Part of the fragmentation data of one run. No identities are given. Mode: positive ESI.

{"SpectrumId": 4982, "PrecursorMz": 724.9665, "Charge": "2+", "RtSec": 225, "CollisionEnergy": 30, "peaks": {"1152.7339": 78,"1151.7294": 127,"868.5531": 86,"724.9662": 1000,"618.4086": 102,"617.9067": 181,"574.3716": 146,"517.3562": 146,"476.3169": 164,"375.7664": 87,"298.2010": 92,"285.1811": 112,"284.1855": 82,"216.1228": 469,"202.1071": 137,"184.1694": 264,"184.0731": 177,"166.1588": 80}}

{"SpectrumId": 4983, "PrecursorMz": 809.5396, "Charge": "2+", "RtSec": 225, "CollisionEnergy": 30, "peaks": {"1435.9098": 129,"1434.8955": 98,"1152.7384": 106,"1151.7283": 122,"809.5403": 1000,"759.9972": 134,"759.4943": 115,"659.4469": 258,"658.9463": 299,"618.4078": 136,"617.9062": 151,"517.3570": 133,"385.2697": 160,"285.1815": 127,"202.1078": 133,"184.1694": 572,"184.0732": 409,"166.1589": 136}}

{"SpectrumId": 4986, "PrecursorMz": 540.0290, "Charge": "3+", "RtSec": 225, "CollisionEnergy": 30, "peaks": {"868.5521": 226,"586.3833": 113,"585.3779": 268,"540.0292": 1000,"507.0004": 261,"506.6666": 165,"485.2885": 153,"476.8183": 143,"476.3177": 307,"375.7672": 167,"335.2295": 136,"334.7279": 447,"327.1975": 200,"285.1834": 138,"284.6853": 155,"202.1072": 247,"184.1693": 183,"177.1127": 120}}

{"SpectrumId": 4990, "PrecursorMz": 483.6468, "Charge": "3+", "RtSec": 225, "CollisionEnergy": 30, "peaks": {"699.4135": 212,"585.3754": 474,"576.8743": 244,"576.3715": 358,"485.2869": 317,"483.6457": 1000,"412.6071": 291,"412.2738": 397,"391.7437": 404,"335.2294": 270,"334.7294": 657,"285.1857": 301,"284.6840": 670,"284.1814": 355,"283.1769": 216,"216.1226": 714,"202.1076": 679,"184.1337": 187}}

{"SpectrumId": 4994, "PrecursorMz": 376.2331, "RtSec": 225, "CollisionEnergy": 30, "peaks": {"291.9804": 571,"191.8804": 724,"184.0748": 855,"113.0597": 940,"109.0777": 626,"99.0441": 1000,"97.0646": 661,"85.1146": 796,"82.9160": 691}}

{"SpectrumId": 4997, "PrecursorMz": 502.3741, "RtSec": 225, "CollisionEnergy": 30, "peaks": {"502.3817": 1000,"381.2986": 572,"216.0931": 363,"154.0915": 374,"88.1119": 690}}

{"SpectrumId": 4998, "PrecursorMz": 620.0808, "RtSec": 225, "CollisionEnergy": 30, "peaks": {"184.0732": 1000,"86.0963": 21}}

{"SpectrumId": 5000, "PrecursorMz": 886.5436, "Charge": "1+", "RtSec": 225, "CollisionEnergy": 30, "peaks": {"185.0773": 25,"184.0733": 1000,"184.0518": 24,"124.9999": 24}}

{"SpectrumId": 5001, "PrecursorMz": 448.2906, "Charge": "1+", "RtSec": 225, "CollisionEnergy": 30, "peaks": {"305.1417": 294,"248.8513": 241,"246.7715": 253,"198.8889": 256,"88.1119": 1000}}

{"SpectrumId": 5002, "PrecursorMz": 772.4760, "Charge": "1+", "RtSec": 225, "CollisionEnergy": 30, "peaks": {"772.4764": 52,"702.7232": 21,"695.2640": 27,"672.7684": 24,"589.4023": 40,"343.0409": 24,"184.0733": 1000,"141.0936": 23,"86.0966": 48}}

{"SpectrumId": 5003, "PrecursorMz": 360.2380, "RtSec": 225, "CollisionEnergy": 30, "peaks": {"340.1035": 571,"332.8331": 525,"250.8236": 535,"95.8707": 547,"88.1122": 1000}}

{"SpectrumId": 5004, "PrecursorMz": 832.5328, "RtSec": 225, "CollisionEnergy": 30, "peaks": {"185.0768": 61,"184.0732": 1000,"102.0916": 26}}

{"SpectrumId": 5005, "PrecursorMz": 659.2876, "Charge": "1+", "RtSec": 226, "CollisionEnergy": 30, "peaks": {"659.2869": 105,"598.3494": 29,"519.3644": 32,"362.9544": 24,"184.0733": 1000,"86.0961": 51}}

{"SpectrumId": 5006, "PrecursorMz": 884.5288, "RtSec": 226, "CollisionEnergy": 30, "peaks": {"884.5399": 40,"184.0733": 1000,"184.0519": 28,"125.0001": 21}}

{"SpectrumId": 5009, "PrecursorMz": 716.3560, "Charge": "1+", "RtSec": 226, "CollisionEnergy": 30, "peaks": {"604.4218": 29,"575.3900": 33,"185.0760": 32,"184.0732": 1000,"184.0522": 31,"146.0737": 29,"133.0867": 54,"123.1171": 44,"120.0572": 453,"119.0854": 41,"89.0597": 45,"86.0968": 42}}

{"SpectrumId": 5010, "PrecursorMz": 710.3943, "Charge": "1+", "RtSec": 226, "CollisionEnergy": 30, "peaks": {"527.3673": 166,"365.3018": 125,"247.0617": 115,"184.0729": 1000,"95.8555": 129}}

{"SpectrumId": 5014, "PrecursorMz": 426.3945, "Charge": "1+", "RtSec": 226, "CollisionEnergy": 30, "peaks": {"417.2738": 425,"203.9047": 394,"184.0721": 620,"123.1162": 717,"95.0359": 387,"88.1120": 1000,"71.0811": 385}}

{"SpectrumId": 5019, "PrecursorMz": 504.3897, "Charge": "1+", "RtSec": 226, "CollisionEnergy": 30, "peaks": {"381.3049": 955,"280.7320": 546,"88.1121": 1000,"59.0604": 951}}

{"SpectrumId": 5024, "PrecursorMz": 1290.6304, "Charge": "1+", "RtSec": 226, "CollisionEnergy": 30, "peaks": {"638.3122": 95,"637.3054": 923,"581.2429": 1000,"525.1827": 168,"361.9875": 83,"293.1141": 69}}

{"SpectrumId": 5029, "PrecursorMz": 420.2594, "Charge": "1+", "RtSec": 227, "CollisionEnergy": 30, "peaks": {"274.0139": 424,"271.3371": 408,"184.0732": 1000,"98.0882": 433,"97.0647": 650,"88.1120": 463}}

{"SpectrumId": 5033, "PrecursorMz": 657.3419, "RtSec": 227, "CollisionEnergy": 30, "peaks": {"640.3181": 496,"598.3303": 320,"584.2520": 1000,"583.2507": 1000,"555.0680": 262,"528.1897": 261,"516.3787": 314,"515.3764": 255,"474.3281": 535,"473.3253": 432,"428.1095": 246,"376.3485": 283,"250.1364": 263,"184.0733": 993,"146.9812": 249,"106.9939": 210}}

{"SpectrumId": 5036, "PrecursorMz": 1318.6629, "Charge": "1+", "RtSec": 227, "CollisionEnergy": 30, "peaks": {"1142.6688": 1000,"496.7124": 836,"301.0622": 872,"297.3727": 896}}

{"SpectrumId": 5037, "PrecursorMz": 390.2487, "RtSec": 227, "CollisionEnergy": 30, "peaks": {"149.0232": 1000,"117.1435": 376,"88.1125": 878,"57.0699": 465}}

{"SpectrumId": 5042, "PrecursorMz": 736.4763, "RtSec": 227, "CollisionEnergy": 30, "peaks": {"658.4108": 29,"185.0771": 30,"184.0732": 1000}}

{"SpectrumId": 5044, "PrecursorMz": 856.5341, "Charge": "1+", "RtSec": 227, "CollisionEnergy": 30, "peaks": {"856.5387": 34,"185.0773": 29,"184.0732": 1000,"125.0001": 22}}

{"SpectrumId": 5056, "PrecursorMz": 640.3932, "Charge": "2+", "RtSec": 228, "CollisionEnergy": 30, "peaks": {"983.5869": 104,"982.5834": 203,"699.4048": 111,"640.3940": 536,"533.8338": 162,"533.3329": 245,"499.2982": 93,"485.2861": 120,"432.7820": 184,"392.2449": 81,"391.7437": 237,"298.2011": 163,"285.1821": 98,"284.6828": 93,"217.1254": 84,"216.1229": 1000,"202.1072": 193,"184.0730": 95}}

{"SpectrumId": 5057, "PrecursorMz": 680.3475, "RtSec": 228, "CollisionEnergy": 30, "peaks": {"637.3007": 156,"581.2443": 341,"185.0779": 58,"184.0732": 1000,"116.0868": 55,"88.1118": 67}}

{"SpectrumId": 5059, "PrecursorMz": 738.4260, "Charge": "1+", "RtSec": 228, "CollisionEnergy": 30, "peaks": {"722.4089": 28,"679.3721": 32,"555.3643": 69,"356.6575": 30,"185.0768": 58,"184.0733": 1000,"143.0280": 28,"102.1275": 450}}

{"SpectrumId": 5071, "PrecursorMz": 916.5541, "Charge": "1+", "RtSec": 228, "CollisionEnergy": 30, "peaks": {"916.5593": 48,"184.0732": 1000,"184.0516": 35,"125.0006": 25}}

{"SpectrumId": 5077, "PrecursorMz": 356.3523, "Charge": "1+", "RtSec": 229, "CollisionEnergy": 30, "peaks": {"338.3434": 1000,"321.3170": 480,"217.8730": 284,"184.0729": 810,"160.1005": 274,"150.9554": 258,"123.1166": 405,"111.1165": 305,"109.1016": 437,"102.1284": 336}}

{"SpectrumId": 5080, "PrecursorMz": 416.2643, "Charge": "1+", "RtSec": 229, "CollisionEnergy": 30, "peaks": {"281.0823": 553,"152.9736": 518,"119.0855": 718,"109.1014": 670,"88.1120": 1000}}

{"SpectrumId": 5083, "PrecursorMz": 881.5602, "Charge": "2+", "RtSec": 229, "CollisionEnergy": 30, "peaks": {"1020.1430": 61,"881.5646": 679,"730.9771": 61,"698.4504": 58,"658.9509": 69,"617.9045": 70,"485.2878": 65,"399.7023": 58,"385.2708": 76,"328.2119": 64,"285.1804": 68,"246.1340": 235,"241.4666": 51,"202.1085": 62,"185.0776": 136,"184.1697": 120,"184.0734": 1000,"166.1590": 82}}

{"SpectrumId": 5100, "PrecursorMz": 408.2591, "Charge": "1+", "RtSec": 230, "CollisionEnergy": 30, "peaks": {"408.2610": 499,"195.1230": 1000,"165.0307": 643,"152.1434": 438,"133.0863": 471,"123.0807": 591,"97.0640": 527,"89.0596": 876}}

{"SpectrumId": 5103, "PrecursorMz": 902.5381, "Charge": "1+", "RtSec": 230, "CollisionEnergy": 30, "peaks": {"185.0771": 43,"184.0732": 1000,"184.0519": 30}}

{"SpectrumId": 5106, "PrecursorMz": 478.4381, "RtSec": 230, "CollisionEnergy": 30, "peaks": {"478.4378": 1000,"97.0648": 43,"88.1120": 63,"82.9816": 35}}

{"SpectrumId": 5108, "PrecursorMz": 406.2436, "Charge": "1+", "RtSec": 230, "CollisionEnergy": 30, "peaks": {"401.8058": 630,"254.7600": 613,"165.0307": 1000,"127.0152": 873,"95.0852": 876}}

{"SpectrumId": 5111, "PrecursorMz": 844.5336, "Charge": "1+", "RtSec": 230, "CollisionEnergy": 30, "peaks": {"844.5342": 33,"756.4485": 26,"185.0775": 21,"184.0732": 1000}}

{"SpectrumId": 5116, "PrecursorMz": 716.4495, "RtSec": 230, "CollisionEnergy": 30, "peaks": {"185.0773": 20,"184.0732": 1000,"133.0863": 59,"89.0597": 56,"86.0965": 40}}

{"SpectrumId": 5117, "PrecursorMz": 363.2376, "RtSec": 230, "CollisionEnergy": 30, "peaks": {"310.6669": 650,"165.8325": 708,"123.1168": 1000,"113.0594": 893,"112.1383": 721}}

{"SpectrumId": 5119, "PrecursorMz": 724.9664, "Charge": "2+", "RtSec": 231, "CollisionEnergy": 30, "peaks": {"1151.7296": 132,"868.5541": 98,"724.9664": 1000,"618.4078": 167,"617.9060": 213,"574.3726": 130,"533.3334": 111,"517.3558": 180,"476.3169": 199,"375.7670": 106,"325.7227": 124,"298.2012": 126,"285.1814": 139,"216.1230": 422,"202.1073": 159,"184.1694": 273,"184.0733": 251,"166.1589": 111}}

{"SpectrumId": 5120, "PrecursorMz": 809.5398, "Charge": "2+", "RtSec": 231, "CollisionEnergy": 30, "peaks": {"1435.9259": 113,"1434.9056": 100,"1151.7390": 139,"809.5411": 937,"759.9960": 124,"759.4971": 97,"659.4482": 183,"658.9454": 198,"618.4119": 106,"617.9055": 198,"517.8560": 110,"517.3591": 135,"476.3194": 108,"385.2698": 114,"285.1818": 99,"202.1076": 118,"184.1695": 447,"184.0731": 1000}}

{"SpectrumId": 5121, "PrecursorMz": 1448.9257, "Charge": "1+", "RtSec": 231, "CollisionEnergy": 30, "peaks": {"1448.9293": 1000,"1348.8566": 88,"1234.8196": 57,"1147.7512": 70,"1065.6448": 77,"951.6297": 68,"782.4725": 56,"668.4488": 58,"499.3024": 92,"467.3456": 84,"385.2690": 59,"302.1934": 62,"298.2015": 167,"285.1817": 148,"216.1235": 162,"202.1066": 57,"184.1690": 305,"166.1590": 169}}

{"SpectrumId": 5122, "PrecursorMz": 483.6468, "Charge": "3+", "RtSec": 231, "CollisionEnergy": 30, "peaks": {"708.9621": 180,"699.4011": 192,"585.3789": 245,"545.7120": 187,"483.6454": 1000,"412.6073": 197,"412.2750": 247,"335.2289": 257,"334.7280": 435,"284.6838": 504,"284.1815": 376,"283.1746": 248,"216.1236": 320,"202.1067": 263}}

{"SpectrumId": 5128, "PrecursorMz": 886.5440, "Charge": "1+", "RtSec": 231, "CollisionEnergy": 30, "peaks": {"185.0763": 26,"184.0733": 1000,"124.9997": 26}}

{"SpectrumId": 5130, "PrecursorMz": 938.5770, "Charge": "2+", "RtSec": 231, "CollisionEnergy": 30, "peaks": {"1694.0085": 91,"1692.9926": 73,"1578.9408": 74,"938.5765": 1000,"832.0142": 72,"643.3421": 60,"499.3018": 58,"498.2928": 76,"485.2894": 63,"385.2701": 78,"298.2011": 75,"285.1801": 91,"217.1271": 56,"216.1228": 396,"202.1076": 155,"184.1694": 219,"184.0735": 186,"166.1595": 151}}

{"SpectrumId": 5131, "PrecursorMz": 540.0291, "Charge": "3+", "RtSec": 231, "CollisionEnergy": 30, "peaks": {"868.5655": 208,"721.2453": 141,"585.3677": 195,"540.0300": 1000,"506.6644": 147,"485.2807": 183,"476.8155": 168,"476.3180": 236,"439.9728": 181,"375.7672": 203,"343.2233": 151,"334.7288": 703,"327.2017": 530,"284.6821": 310,"245.1519": 171,"217.6385": 135,"202.1067": 183,"177.1123": 218}}

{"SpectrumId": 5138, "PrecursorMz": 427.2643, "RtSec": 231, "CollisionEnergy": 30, "peaks": {"416.2256": 354,"216.1236": 1000,"202.1068": 718,"184.1334": 493,"184.0737": 388,"143.0940": 616,"123.1168": 859,"118.8716": 270,"110.9148": 267,"95.0855": 384,"88.1124": 343}}

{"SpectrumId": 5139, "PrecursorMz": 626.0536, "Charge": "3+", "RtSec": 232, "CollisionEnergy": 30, "peaks": {"790.4750": 199,"729.4155": 151,"629.3227": 138,"626.0554": 1000,"555.0178": 322,"554.6849": 180,"533.3258": 203,"485.2890": 279,"460.6145": 132,"432.7849": 142,"407.2509": 140,"346.1505": 153,"334.7307": 202,"285.1837": 131,"284.6848": 199,"216.1224": 650,"202.1076": 463,"184.1704": 182}}

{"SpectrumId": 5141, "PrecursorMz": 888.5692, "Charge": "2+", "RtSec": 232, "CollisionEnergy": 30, "peaks": {"1592.9651": 36,"1478.9371": 35,"1195.7622": 26,"888.5688": 546,"781.5107": 55,"737.9779": 39,"697.4472": 25,"696.9359": 29,"680.9642": 34,"639.9150": 27,"298.2009": 37,"216.1232": 111,"202.1081": 56,"185.0773": 74,"184.1697": 53,"184.0732": 1000,"184.0523": 37,"166.1589": 35}}

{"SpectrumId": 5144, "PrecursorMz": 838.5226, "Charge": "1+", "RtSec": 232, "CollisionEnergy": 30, "peaks": {"838.5223": 47,"185.0784": 31,"184.0733": 1000}}

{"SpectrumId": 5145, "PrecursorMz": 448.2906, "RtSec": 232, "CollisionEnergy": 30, "peaks": {"114.9022": 163,"99.0441": 196,"97.0646": 187,"88.1117": 1000}}

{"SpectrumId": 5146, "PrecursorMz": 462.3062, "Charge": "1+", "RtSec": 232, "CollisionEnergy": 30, "peaks": {"123.0811": 463,"99.0441": 852,"93.8650": 409,"88.1119": 1000}}

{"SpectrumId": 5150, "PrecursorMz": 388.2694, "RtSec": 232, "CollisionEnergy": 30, "peaks": {"252.8325": 261,"93.3702": 263,"88.1118": 1000,"56.3859": 293}}

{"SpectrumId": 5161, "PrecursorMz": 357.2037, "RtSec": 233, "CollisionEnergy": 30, "peaks": {"338.3435": 393,"301.1802": 591,"184.0736": 1000,"150.0517": 353}}

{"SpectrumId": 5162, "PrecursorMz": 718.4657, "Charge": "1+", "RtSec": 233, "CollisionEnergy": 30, "peaks": {"660.4249": 96,"642.4161": 50,"512.6815": 28,"495.1792": 27,"395.1997": 25,"185.0765": 90,"184.0732": 1000,"100.1122": 30,"86.0962": 33}}

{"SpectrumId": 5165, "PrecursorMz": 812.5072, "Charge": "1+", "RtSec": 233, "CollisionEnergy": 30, "peaks": {"185.0763": 21,"184.0733": 1000,"184.0517": 28,"86.0967": 38}}

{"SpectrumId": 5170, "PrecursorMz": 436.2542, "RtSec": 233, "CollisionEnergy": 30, "peaks": {"110.8223": 1000,"108.1527": 922,"105.5162": 916,"99.0445": 985,"94.1639": 981,"85.6397": 830,"69.9923": 836}}

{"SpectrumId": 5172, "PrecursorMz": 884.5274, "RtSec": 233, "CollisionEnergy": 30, "peaks": {"884.5316": 25,"185.0765": 27,"184.0733": 1000}}

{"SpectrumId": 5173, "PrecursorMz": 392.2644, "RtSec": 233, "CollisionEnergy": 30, "peaks": {"254.8419": 319,"228.0533": 330,"184.0752": 365,"150.0269": 517,"149.0233": 1000,"131.0703": 357,"101.0599": 484,"99.0441": 507,"97.0647": 398,"88.1120": 741,"57.0701": 397}}

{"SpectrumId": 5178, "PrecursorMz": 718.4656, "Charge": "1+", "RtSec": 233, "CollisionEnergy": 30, "peaks": {"410.8292": 24,"185.0766": 27,"184.0731": 1000,"184.0520": 33,"125.0007": 32,"86.0068": 24}}

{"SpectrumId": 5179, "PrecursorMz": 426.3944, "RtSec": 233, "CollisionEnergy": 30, "peaks": {"300.2632": 618,"216.1234": 524,"184.0740": 720,"129.1434": 514,"88.1120": 1000,"50.9819": 538}}

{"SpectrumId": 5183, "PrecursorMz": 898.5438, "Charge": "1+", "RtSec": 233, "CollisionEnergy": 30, "peaks": {"898.5421": 43,"185.0780": 27,"184.0732": 1000,"184.0519": 32}}

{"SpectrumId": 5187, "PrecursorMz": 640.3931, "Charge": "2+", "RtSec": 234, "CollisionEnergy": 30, "peaks": {"983.5854": 122,"982.5830": 262,"699.4055": 147,"640.3919": 798,"533.8341": 298,"533.3327": 569,"485.2856": 185,"433.2845": 126,"432.7825": 328,"426.2723": 162,"391.7437": 333,"325.7223": 203,"298.2012": 278,"285.1827": 218,"284.6831": 287,"216.1229": 1000,"202.1073": 272,"184.0733": 150}}

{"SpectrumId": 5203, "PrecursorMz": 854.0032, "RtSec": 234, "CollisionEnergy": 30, "peaks": {"854.0129": 30,"746.9413": 20,"499.2991": 24,"360.1673": 26,"298.2019": 38,"285.1822": 39,"216.1227": 196,"202.1079": 51,"185.0766": 88,"184.0732": 1000,"166.1598": 30,"159.0657": 31,"125.0001": 29,"123.1167": 88}}

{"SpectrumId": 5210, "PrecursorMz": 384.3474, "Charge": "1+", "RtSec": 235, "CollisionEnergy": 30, "peaks": {"384.3419": 1000,"326.3433": 516,"293.7568": 337,"253.7215": 363,"184.0731": 374,"128.1065": 349,"103.9051": 374,"88.1119": 670}}

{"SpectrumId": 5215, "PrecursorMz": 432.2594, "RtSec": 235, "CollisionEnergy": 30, "peaks": {"366.4142": 386,"361.2239": 342,"312.2983": 612,"119.0856": 779,"102.1276": 379,"97.0655": 365,"88.1122": 1000}}

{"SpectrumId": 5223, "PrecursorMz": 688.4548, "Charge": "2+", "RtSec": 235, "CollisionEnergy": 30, "peaks": {"1151.7343": 20,"688.4515": 97,"185.0773": 34,"184.0732": 1000,"144.1021": 22}}

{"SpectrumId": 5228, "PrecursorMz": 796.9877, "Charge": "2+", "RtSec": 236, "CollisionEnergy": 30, "peaks": {"1265.7694": 39,"796.9857": 330,"548.3378": 72,"533.3364": 45,"529.3081": 37,"499.3058": 39,"485.2874": 39,"391.7419": 57,"328.2110": 58,"298.1984": 52,"285.1817": 73,"284.6842": 59,"246.1342": 142,"216.1231": 156,"202.1077": 53,"185.0766": 57,"184.0732": 1000,"166.1590": 65}}

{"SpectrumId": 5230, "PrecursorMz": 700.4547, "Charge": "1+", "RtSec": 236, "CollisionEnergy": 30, "peaks": {"700.4550": 51,"286.2757": 29,"184.0732": 1000,"132.1070": 30}}

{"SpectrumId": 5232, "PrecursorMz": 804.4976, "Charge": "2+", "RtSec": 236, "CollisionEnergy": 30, "peaks": {"1310.7844": 98,"1309.8046": 80,"1026.6123": 94,"804.4973": 532,"697.9456": 66,"697.4449": 106,"696.9332": 102,"596.3866": 68,"555.3444": 148,"499.3015": 58,"298.2019": 179,"285.1829": 87,"260.1487": 74,"217.1261": 75,"216.1227": 561,"202.1080": 115,"184.0733": 1000,"166.1596": 82}}

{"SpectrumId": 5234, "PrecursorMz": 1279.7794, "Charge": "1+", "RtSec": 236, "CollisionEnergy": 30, "peaks": {"1279.7803": 1000,"444.9576": 465,"430.1050": 534,"216.1217": 904,"145.9811": 458}}

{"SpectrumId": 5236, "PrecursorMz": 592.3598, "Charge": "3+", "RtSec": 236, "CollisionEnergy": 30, "peaks": {"739.9759": 116,"592.3666": 360,"559.3529": 152,"521.3348": 111,"476.3190": 130,"451.3439": 408,"440.3478": 152,"439.3428": 413,"334.7292": 156,"327.2908": 134,"292.0525": 89,"284.6829": 130,"254.8289": 105,"216.1238": 225,"202.1071": 176,"184.0729": 1000,"168.1013": 132}}

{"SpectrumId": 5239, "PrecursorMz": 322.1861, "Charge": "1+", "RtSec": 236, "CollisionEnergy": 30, "peaks": {"187.9209": 857,"66.2194": 895,"64.6378": 1000}}

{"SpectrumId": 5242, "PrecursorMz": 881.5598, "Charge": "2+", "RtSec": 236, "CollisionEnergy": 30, "peaks": {"1358.8850": 23,"1303.8977": 23,"1014.3323": 23,"881.5549": 90,"864.5446": 34,"823.4625": 31,"699.4695": 46,"593.9985": 26,"220.1993": 21,"216.1237": 23,"191.8145": 20,"184.0732": 1000,"184.0527": 30}}

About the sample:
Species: Caenorhabditis elegans
Acquired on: Thermo Orbitrap ID-X Tribrid
Study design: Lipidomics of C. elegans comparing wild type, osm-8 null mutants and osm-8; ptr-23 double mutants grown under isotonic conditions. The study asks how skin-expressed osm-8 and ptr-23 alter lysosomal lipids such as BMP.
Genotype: osm-8(dr170) mutant
Medium: NGM plates with OP50, 51 mM NaCl
Method: positive mode lipidomics, C18
Time: day 1 adult
Material: whole worms (day 1 adults)
Title: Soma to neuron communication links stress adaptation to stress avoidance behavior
